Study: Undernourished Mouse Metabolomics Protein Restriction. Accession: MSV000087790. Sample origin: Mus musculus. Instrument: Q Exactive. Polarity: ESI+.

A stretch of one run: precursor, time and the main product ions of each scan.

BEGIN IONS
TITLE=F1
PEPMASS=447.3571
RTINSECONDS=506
151.079 100
191.111 35
430.353 28
177.095 21
205.126 18
167.074 16
95.088 12
149.098 11
81.072 11
123.083 8
150.071 6
69.071 6
135.083 6
109.104 4
END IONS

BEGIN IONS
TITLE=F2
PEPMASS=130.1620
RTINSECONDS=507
130.162 100
88.114 50
87.006 12
74.098 9
57.071 7
78.000 3
113.966 3
86.098 2
END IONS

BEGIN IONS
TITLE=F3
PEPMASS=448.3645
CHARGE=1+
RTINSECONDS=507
151.079 100
430.353 66
150.071 17
412.342 17
191.111 16
123.083 10
448.364 9
122.075 7
95.088 6
152.087 6
164.086 3
67.056 3
189.095 3
135.083 3
END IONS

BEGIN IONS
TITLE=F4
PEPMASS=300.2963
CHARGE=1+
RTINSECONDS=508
62.062 100
300.295 20
57.071 14
71.087 8
283.270 8
81.072 6
95.088 5
223.952 4
282.287 4
85.103 4
148.110 3
71.931 3
END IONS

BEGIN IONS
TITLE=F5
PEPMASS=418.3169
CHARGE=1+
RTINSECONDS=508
165.094 100
418.316 64
164.087 36
136.091 16
137.099 11
121.067 10
400.304 9
205.126 6
109.103 5
69.071 4
203.110 3
119.088 3
166.099 3
67.056 3
END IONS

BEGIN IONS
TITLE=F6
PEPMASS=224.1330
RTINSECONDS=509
224.133 100
113.966 85
93.072 63
159.973 54
141.961 46
165.058 35
121.067 23
79.056 23
97.971 21
56.944 21
155.978 18
91.056 18
72.939 17
200.976 16
END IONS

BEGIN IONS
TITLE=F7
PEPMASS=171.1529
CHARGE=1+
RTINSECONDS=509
72.046 100
171.153 96
89.073 82
83.087 31
55.056 22
100.114 7
121.834 4
93.130 3
103.936 3
59.925 3
72.083 3
END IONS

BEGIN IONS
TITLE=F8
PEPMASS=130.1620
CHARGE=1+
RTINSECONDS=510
130.162 100
88.114 53
87.006 13
74.098 9
57.071 6
78.000 3
113.967 3
END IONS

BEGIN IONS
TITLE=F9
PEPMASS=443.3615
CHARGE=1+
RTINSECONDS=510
69.071 100
83.087 45
165.095 44
55.056 38
137.063 35
95.088 33
151.079 29
81.072 26
109.104 24
57.071 24
97.103 23
109.067 22
179.074 20
443.362 20
END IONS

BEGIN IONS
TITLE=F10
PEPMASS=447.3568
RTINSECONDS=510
151.079 100
191.111 35
177.095 25
81.071 19
167.074 18
95.088 18
205.126 18
123.083 12
69.071 11
135.083 9
55.056 8
165.095 8
429.345 7
430.353 7
END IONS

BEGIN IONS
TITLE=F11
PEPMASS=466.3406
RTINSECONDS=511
151.079 100
294.321 24
466.340 19
312.333 16
448.329 9
84.083 7
431.361 7
95.088 5
123.083 5
55.056 4
67.056 4
413.349 3
57.071 3
69.071 3
END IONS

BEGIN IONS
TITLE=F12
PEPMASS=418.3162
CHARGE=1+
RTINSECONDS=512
165.095 100
418.316 71
164.086 33
137.099 12
136.092 11
400.306 10
205.126 9
121.067 8
109.103 5
119.088 4
166.099 4
69.071 4
95.088 4
153.058 3
END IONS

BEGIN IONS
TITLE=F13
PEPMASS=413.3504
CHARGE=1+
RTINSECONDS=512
151.079 100
165.094 78
413.349 60
205.127 47
191.111 30
69.071 21
95.088 19
177.095 18
55.056 16
81.072 13
179.111 12
109.103 12
189.095 12
57.071 11
END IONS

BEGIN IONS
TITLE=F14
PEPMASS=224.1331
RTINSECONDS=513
113.966 100
224.133 75
93.072 52
159.972 47
141.962 42
165.058 30
97.971 26
56.944 24
155.978 21
72.939 19
200.976 18
131.977 17
79.056 16
121.067 14
END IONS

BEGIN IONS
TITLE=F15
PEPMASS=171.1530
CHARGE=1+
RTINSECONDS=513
72.046 100
89.073 79
171.153 78
83.087 28
55.056 20
100.114 4
83.951 3
END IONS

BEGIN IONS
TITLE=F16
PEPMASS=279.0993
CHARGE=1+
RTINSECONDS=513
279.099 100
149.026 44
219.061 40
201.051 32
173.055 10
81.072 4
57.071 3
204.048 3
END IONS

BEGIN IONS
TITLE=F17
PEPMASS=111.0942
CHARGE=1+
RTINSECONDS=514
111.094 100
70.067 18
88.006 7
93.047 3
97.012 3
83.062 2
103.864 1
END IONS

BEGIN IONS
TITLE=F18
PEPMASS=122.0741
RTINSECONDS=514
122.074 100
81.046 41
54.035 15
95.062 10
82.054 8
105.047 3
68.051 3
105.072 3
104.073 2
82.050 2
56.051 2
64.020 2
80.051 1
97.929 1
END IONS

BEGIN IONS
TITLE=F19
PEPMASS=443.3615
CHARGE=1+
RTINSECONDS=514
69.071 100
81.072 87
139.078 68
95.088 66
83.087 58
55.056 43
109.104 42
97.103 36
57.071 30
67.056 27
165.095 25
107.088 24
123.119 23
93.072 22
END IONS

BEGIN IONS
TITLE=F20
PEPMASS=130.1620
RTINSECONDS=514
130.162 100
88.114 57
72.082 43
85.078 13
113.073 12
87.006 12
59.062 10
74.098 9
87.094 9
57.071 8
72.046 6
70.067 6
55.056 5
113.110 5
END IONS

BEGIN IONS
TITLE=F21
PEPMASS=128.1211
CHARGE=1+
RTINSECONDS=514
111.094 100
70.067 54
85.078 23
128.121 13
59.062 6
68.051 3
END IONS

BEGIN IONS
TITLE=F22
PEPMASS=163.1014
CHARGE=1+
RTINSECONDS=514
122.074 100
54.035 73
81.046 72
82.054 62
163.101 49
123.082 38
136.090 13
140.085 12
95.062 9
97.078 4
146.075 2
END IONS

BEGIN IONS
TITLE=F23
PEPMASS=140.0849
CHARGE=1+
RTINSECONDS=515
58.067 100
116.974 39
83.062 26
70.067 22
57.936 13
55.030 12
72.082 10
69.071 6
99.057 6
97.078 6
81.046 5
105.077 5
60.050 5
END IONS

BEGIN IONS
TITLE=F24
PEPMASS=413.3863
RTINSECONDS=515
149.099 100
189.131 91
151.079 48
165.094 33
205.127 23
174.108 15
191.110 14
69.071 12
177.095 10
175.116 9
95.088 8
179.110 8
121.104 7
55.056 7
END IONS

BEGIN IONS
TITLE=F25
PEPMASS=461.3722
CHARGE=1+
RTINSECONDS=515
165.095 100
81.072 94
69.071 92
95.088 74
139.078 53
55.056 45
109.104 45
83.087 34
67.056 34
443.359 34
57.071 31
97.103 30
177.095 30
93.072 25
END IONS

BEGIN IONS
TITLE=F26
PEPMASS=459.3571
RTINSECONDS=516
165.095 100
441.345 19
69.071 18
81.072 17
149.099 16
95.088 15
205.126 13
177.094 11
109.103 11
83.087 11
55.056 11
137.099 9
413.350 9
459.357 9
END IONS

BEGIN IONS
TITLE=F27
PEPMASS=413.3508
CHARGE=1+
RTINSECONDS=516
149.099 100
189.131 81
151.079 32
165.094 27
413.346 20
205.126 17
69.071 13
174.108 12
175.116 10
95.088 9
177.095 8
191.111 8
203.148 7
57.071 7
END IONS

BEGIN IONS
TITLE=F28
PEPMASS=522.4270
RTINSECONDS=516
165.094 100
459.356 62
441.346 33
81.072 13
69.071 13
205.126 12
95.087 12
149.099 9
177.095 9
423.333 8
109.104 7
199.116 7
83.087 7
203.110 6
END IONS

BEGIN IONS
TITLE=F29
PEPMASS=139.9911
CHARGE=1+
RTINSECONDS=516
58.067 100
116.974 41
83.062 36
70.067 23
55.031 13
69.071 12
57.936 10
123.094 10
72.082 8
96.083 5
END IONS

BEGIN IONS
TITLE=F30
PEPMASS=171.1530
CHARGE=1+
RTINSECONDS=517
171.153 100
72.046 97
89.073 79
83.087 22
55.056 21
100.114 12
167.154 4
END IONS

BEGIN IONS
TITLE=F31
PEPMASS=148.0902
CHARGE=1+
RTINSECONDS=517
148.090 100
107.063 47
66.035 18
67.031 8
105.072 4
108.071 4
125.074 3
123.967 3
64.929 2
121.078 2
80.051 2
50.969 1
END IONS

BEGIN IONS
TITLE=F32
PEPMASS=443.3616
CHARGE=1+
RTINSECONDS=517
69.071 100
81.072 85
95.088 75
139.078 56
165.094 50
109.103 48
55.056 47
83.087 35
97.103 24
107.088 23
443.361 23
123.119 22
105.072 20
57.071 20
END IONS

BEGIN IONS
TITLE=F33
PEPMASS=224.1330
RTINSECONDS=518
113.966 100
159.973 62
224.133 59
141.962 55
93.072 47
97.971 28
165.058 23
131.977 21
155.978 18
56.944 18
72.939 15
200.976 15
79.056 14
121.068 12
END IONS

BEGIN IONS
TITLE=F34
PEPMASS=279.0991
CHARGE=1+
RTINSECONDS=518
279.099 100
219.062 35
149.026 24
201.050 22
173.055 5
67.056 2
250.788 2
165.169 2
95.088 2
56.930 2
52.937 1
END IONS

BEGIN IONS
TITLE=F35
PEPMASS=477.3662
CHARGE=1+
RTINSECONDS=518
165.095 100
477.365 30
166.098 17
164.087 14
441.345 14
81.071 13
93.072 12
83.087 10
393.941 9
71.087 9
67.056 9
205.126 9
189.233 8
109.104 7
END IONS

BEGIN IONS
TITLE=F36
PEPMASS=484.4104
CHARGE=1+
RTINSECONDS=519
57.071 100
69.071 93
71.087 89
83.087 68
97.103 55
85.103 54
55.056 45
371.302 34
165.095 33
95.088 32
111.119 31
81.072 29
389.313 26
151.079 24
END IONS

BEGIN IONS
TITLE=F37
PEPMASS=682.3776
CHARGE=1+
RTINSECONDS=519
637.318 100
83.051 79
57.071 67
337.031 50
581.255 47
147.120 45
165.094 31
393.095 25
525.191 20
169.080 17
91.056 14
163.019 12
141.073 12
55.055 10
END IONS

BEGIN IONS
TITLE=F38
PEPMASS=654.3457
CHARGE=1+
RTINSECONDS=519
637.318 100
581.254 52
57.071 35
337.030 35
83.051 32
147.120 28
525.192 16
393.093 15
141.073 7
91.056 6
175.019 6
469.128 6
227.052 5
239.051 5
END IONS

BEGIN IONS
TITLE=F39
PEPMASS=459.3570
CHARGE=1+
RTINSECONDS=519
165.095 100
441.345 21
149.099 17
69.071 16
81.072 15
205.127 13
55.056 12
95.088 12
109.104 10
177.095 10
459.356 9
137.099 9
163.115 8
413.353 7
END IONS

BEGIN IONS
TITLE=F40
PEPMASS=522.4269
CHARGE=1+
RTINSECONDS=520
165.094 100
459.357 83
441.345 49
81.072 17
177.094 15
149.099 13
205.127 12
95.088 10
413.350 9
191.111 8
109.103 8
55.056 8
121.104 7
137.100 7
END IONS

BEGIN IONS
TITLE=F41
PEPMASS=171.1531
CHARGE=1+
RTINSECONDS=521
72.046 100
171.153 97
89.073 87
83.087 29
55.056 21
100.114 10
73.879 3
104.990 3
END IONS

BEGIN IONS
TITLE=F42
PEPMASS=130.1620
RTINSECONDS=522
130.162 100
88.114 52
87.006 13
74.098 9
57.071 8
78.000 2
113.966 2
86.098 1
70.067 1
END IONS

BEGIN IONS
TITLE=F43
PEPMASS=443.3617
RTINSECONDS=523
165.095 100
81.072 38
443.361 29
95.088 25
69.072 20
149.099 17
109.103 16
205.126 12
67.056 12
83.087 10
123.119 10
55.056 10
177.095 9
57.071 8
END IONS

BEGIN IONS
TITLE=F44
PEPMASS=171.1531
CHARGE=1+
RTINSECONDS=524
89.073 100
72.046 96
171.153 86
83.087 31
55.056 25
113.110 14
100.114 10
72.082 7
111.094 6
57.071 6
59.062 6
154.136 6
73.030 5
78.062 4
END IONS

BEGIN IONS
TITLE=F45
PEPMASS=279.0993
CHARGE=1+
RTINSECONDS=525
279.099 100
219.062 48
201.051 34
149.026 31
81.072 5
173.056 4
67.056 4
100.101 3
105.072 3
235.227 3
65.052 2
95.088 2
END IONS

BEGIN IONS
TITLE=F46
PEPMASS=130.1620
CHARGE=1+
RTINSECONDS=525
130.162 100
88.114 49
72.082 46
85.078 14
113.073 13
59.062 11
87.094 9
74.098 9
57.071 8
87.006 8
72.046 7
55.056 6
113.110 6
70.067 5
END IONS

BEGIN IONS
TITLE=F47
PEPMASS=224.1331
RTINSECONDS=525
113.966 100
159.973 68
224.133 61
93.072 54
141.962 53
56.944 25
97.971 24
155.978 24
165.058 20
72.939 17
200.976 17
121.067 16
131.977 15
79.056 13
END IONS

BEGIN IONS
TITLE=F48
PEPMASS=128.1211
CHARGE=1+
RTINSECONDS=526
70.067 100
111.094 80
85.078 18
59.062 9
128.121 4
58.067 3
68.051 2
86.062 2
END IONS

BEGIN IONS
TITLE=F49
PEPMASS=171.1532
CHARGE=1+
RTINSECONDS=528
72.046 100
89.073 99
171.153 94
113.110 49
83.087 34
55.056 31
72.082 19
154.137 17
111.094 16
100.114 11
110.074 10
70.067 10
59.062 10
85.078 8
END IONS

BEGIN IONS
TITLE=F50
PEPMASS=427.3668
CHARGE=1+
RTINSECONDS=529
165.095 100
69.071 33
427.365 13
83.087 13
205.127 10
55.056 10
149.099 10
137.099 9
81.072 8
57.071 7
95.088 7
191.111 7
177.095 7
203.111 6
END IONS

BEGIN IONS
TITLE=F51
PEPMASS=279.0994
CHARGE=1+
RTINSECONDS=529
279.099 100
219.062 41
149.027 33
201.050 27
173.056 4
81.072 4
57.071 2
END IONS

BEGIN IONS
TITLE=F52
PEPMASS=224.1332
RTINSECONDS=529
113.966 100
141.962 48
159.973 45
224.133 33
93.072 28
97.971 26
56.944 23
155.978 22
72.939 17
131.977 16
200.977 14
165.058 14
121.067 11
177.960 10
END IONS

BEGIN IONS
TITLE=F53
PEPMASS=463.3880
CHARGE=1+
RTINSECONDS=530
165.094 100
427.366 44
69.071 31
205.126 14
83.087 12
55.056 11
149.099 11
57.071 8
81.072 8
97.103 7
177.094 7
163.115 7
137.099 6
203.111 6
END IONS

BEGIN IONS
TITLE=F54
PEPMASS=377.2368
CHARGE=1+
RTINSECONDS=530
57.071 100
156.142 79
100.078 13
90.955 5
237.201 5
103.966 4
END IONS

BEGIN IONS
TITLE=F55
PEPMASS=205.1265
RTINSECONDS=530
205.127 100
190.103 20
149.099 12
113.966 7
175.079 6
109.843 5
66.042 5
116.080 4
END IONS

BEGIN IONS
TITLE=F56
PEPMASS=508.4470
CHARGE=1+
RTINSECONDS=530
427.366 100
165.095 76
69.071 19
205.127 11
83.087 7
149.099 6
203.112 5
81.071 5
109.104 5
55.056 5
57.071 4
191.111 4
97.104 4
163.116 3
END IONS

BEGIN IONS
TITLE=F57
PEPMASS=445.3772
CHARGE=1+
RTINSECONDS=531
165.095 100
69.071 34
427.366 22
83.087 17
55.056 16
205.127 13
149.099 12
57.071 11
95.088 10
81.072 9
97.103 8
137.099 7
191.111 7
163.115 7
END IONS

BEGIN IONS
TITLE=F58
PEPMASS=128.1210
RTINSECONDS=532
111.094 100
70.067 90
85.078 26
128.121 10
59.062 9
58.067 3
86.062 2
68.051 2
END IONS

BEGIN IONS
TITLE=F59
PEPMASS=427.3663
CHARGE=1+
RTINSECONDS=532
165.095 100
69.071 33
427.366 16
55.056 11
83.087 10
205.127 9
137.099 9
149.099 8
81.072 8
109.104 7
163.115 7
57.071 7
177.095 7
95.087 7
END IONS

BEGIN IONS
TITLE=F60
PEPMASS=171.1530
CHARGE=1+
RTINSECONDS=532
72.046 100
171.153 94
89.073 84
83.087 26
55.056 24
154.137 17
113.110 16
100.114 13
111.094 8
85.078 7
72.082 5
128.147 5
60.057 4
110.073 4
END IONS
